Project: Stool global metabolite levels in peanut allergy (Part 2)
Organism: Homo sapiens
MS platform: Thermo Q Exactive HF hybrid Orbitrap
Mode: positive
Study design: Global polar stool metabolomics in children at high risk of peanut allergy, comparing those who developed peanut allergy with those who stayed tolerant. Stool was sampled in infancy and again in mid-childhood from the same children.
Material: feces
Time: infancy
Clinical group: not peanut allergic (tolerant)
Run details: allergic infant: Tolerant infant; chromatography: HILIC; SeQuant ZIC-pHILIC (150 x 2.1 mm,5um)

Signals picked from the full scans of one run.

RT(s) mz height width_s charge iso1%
553 282.1099 2.0e5 10 - -
553 145.0611 1.8e5 15 - -
553 227.1014 1.6e5 18 - -
555 294.1168 7.0e5 14 1 15
555 392.1680 6.1e5 13 1 24
555 194.1031 5.4e5 14 - -
555 216.0989 4.7e5 11 - -
555 215.1036 4.5e5 13 - -
555 325.1773 3.5e5 13 - -
555 198.1973 3.0e5 19 - -
555 345.2228 2.9e5 22 - -
555 204.1223 2.7e5 12 - -
555 274.0932 2.0e5 13 - -
555 262.1270 1.5e5 16 - -
555 386.2020 1.4e5 10 - -
555 146.9804 1.3e5 11 - -
555 226.1072 1.3e5 14 - -
555 262.1298 1.2e5 10 - -
556 184.0611 7.0e5 14 - -
556 216.0972 6.0e5 13 - -
556 203.1031 4.9e5 11 - -
556 212.0738 3.9e5 10 - -
556 254.1484 2.6e5 19 - -
556 239.1014 2.0e5 29 - -
556 241.1282 1.8e5 16 - -
556 241.1303 1.8e5 14 - -
557 146.1489 7.6e5 7 - -
557 325.1739 4.5e5 21 1 32
557 139.0183 2.9e5 31 - -
557 204.1239 2.1e5 10 - -
557 121.0878 1.4e5 6 - -
559 271.1663 2.9e5 16 - -
559 254.1511 1.7e5 12 - -
559 286.1269 1.4e5 11 - -
559 145.0612 1.3e5 7 - -
561 218.1142 6.5e5 24 1 10
561 228.0335 5.8e5 13 1 8
561 215.1400 4.0e5 13 - -
561 224.0927 3.5e5 13 - -
561 447.2185 2.2e5 10 - -
561 273.2351 1.5e5 20 - -
562 272.2343 6.9e5 24 1 23
562 228.0315 6.6e5 13 1 7
562 157.0975 5.6e5 15 - -
562 115.7742 5.5e5 10 - -
562 522.2338 4.5e5 9 - -
562 145.6986 4.3e5 9 - -
562 200.1037 4.3e5 16 - -
562 116.3689 4.2e5 15 - -
562 271.1639 3.7e5 13 - -
562 226.1558 3.5e5 16 - -
562 146.5386 3.4e5 11 - -
562 116.1157 3.4e5 10 - -
562 116.0576 3.3e5 12 - -
562 175.1082 3.3e5 10 - -
562 273.1430 3.1e5 21 - -
562 122.1086 2.9e5 15 - -
562 508.2394 2.9e5 9 - -
562 224.0905 2.8e5 21 - -
562 528.2145 2.6e5 27 - -
562 237.1488 2.3e5 9 - -
564 272.2317 7.8e5 29 1 20
564 218.1128 7.2e5 14 1 9
564 236.1849 4.2e5 121 - -
564 204.1415 3.4e5 18 - -
564 522.2278 3.2e5 12 - -
564 201.0861 2.4e5 11 - -
564 146.5373 2.1e5 16 - -
564 83.0498 1.7e5 11 - -
564 302.1359 1.6e5 4 - -
564 77.9397 1.3e5 9 - -
565 156.0771 7.9e5 14 - -
565 128.1073 7.4e5 15 - -
565 101.0602 3.6e5 11 - -
565 232.1169 3.5e5 14 - -
565 75.0763 3.5e5 18 - -
565 215.1380 3.5e5 21 - -
565 173.0556 3.3e5 9 - -
565 327.1566 3.2e5 14 - -
565 226.1537 3.0e5 15 - -
565 273.1457 2.8e5 18 - -
565 200.0910 2.6e5 15 - -
565 175.0718 2.6e5 14 - -
565 115.7754 2.6e5 21 - -
565 116.3677 2.5e5 16 - -
565 169.0975 2.2e5 24 - -
565 211.1050 2.2e5 11 - -
565 145.7001 1.9e5 14 - -
565 134.0807 1.7e5 14 - -
565 337.1593 1.6e5 6 - -
566 220.1169 8.0e5 15 - -
566 376.1691 5.6e5 12 1 26
566 116.1162 4.0e5 8 - -
566 240.1352 3.6e5 15 - -
566 122.0601 3.5e5 18 - -
566 200.0922 3.5e5 15 - -
566 202.0702 2.9e5 18 - -
566 520.2480 2.8e5 37 - -
566 204.0980 2.7e5 9 - -
566 203.0911 2.7e5 11 - -
566 232.1189 2.7e5 22 - -
566 115.7975 2.6e5 9 - -
566 121.0879 2.3e5 11 - -
566 318.1532 2.3e5 14 - -
566 116.3454 2.1e5 15 - -
566 145.7314 1.8e5 9 - -
566 250.0927 1.7e5 12 - -
566 311.1603 1.4e5 11 - -
566 146.5053 1.3e5 6 - -
566 313.1520 1.2e5 9 - -
568 147.1149 7.8e5 14 - -
568 202.0717 4.9e5 15 - -
568 376.1736 4.1e5 11 1 35
568 171.1130 3.6e5 19 - -
568 187.1072 3.0e5 11 - -
568 144.0656 2.9e5 5 - -
568 146.1811 2.8e5 14 - -
568 243.1436 2.7e5 6 - -
568 127.1235 2.4e5 6 - -
568 300.1068 2.3e5 12 - -
568 211.1065 2.2e5 9 - -
568 200.1024 2.2e5 22 - -
568 203.0923 2.1e5 14 - -
568 286.1294 1.8e5 14 - -
568 126.0918 1.8e5 10 - -
568 234.1345 1.7e5 22 - -
568 234.0977 1.7e5 9 - -
568 225.0730 1.7e5 12 - -
568 213.1227 1.6e5 15 - -
568 156.0654 1.6e5 11 - -
568 354.2862 1.6e5 9 - -
568 313.1493 1.4e5 24 - -
570 170.0924 8.2e5 8 - -
570 240.1331 3.1e5 18 - -
570 262.1103 2.1e5 12 - -
570 207.0973 2.1e5 28 - -
570 118.0774 2.0e5 9 - -
570 213.1242 1.8e5 12 - -
570 234.1436 1.7e5 11 - -
570 193.0899 1.7e5 12 - -
570 137.0792 1.4e5 11 - -
570 107.8830 1.3e5 6 - -
570 157.0610 1.2e5 12 - -
571 170.0927 7.6e5 15 - -
571 524.1900 4.0e5 18 1 25
571 119.0495 3.1e5 15 - -
571 180.1023 2.6e5 11 - -
571 283.0884 2.5e5 12 - -
571 144.0660 2.2e5 14 - -
571 156.0660 2.0e5 12 - -
571 259.0907 2.0e5 14 - -
571 163.1331 1.7e5 10 - -
571 234.1325 1.7e5 21 - -
571 254.1129 1.3e5 11 - -
571 145.0997 1.3e5 6 - -
573 143.0819 4.6e5 24 - -
573 182.0367 3.4e5 15 - -
573 318.1278 3.1e5 15 - -
573 524.1931 2.8e5 15 1 37
573 91.0549 2.1e5 15 - -
573 218.1397 2.0e5 12 - -
573 403.2279 1.7e5 22 - -
573 286.1265 1.6e5 8 - -
573 234.1460 1.4e5 12 - -
573 269.1481 1.2e5 12 - -
574 116.0942 7.6e5 12 - -
574 123.0445 6.8e5 10 - -
574 544.2417 5.0e5 13 1 24
574 256.0802 4.8e5 20 - -
574 142.0867 4.5e5 9 - -
574 288.1930 3.4e5 16 - -
574 259.1302 3.2e5 16 - -
574 283.0909 3.2e5 14 - -
574 248.1228 3.1e5 23 - -
574 178.1077 2.8e5 14 - -
574 417.2434 1.8e5 17 - -
574 230.1035 1.7e5 15 - -
574 203.1035 1.7e5 10 - -
574 375.1858 1.6e5 19 - -
574 388.2536 1.6e5 21 - -
574 243.1464 1.5e5 10 - -
574 189.0875 1.5e5 12 - -
574 218.1379 1.4e5 12 - -
574 259.0938 1.4e5 10 - -
574 322.1860 1.4e5 17 - -
574 245.1620 1.4e5 14 - -
574 95.0499 1.3e5 15 - -
574 403.2323 1.3e5 15 - -
574 289.1381 1.3e5 16 - -
576 171.1131 3.7e5 23 - -
576 394.1701 3.6e5 24 - -
576 288.1900 3.2e5 15 - -
576 367.2204 2.9e5 15 - -
576 394.1740 2.9e5 40 - -
576 194.1017 2.5e5 9 - -
576 180.1024 2.3e5 20 - -
576 207.0986 1.9e5 15 - -
576 218.1571 1.8e5 6 - -
576 183.0782 1.4e5 13 - -
576 302.1329 1.4e5 21 - -
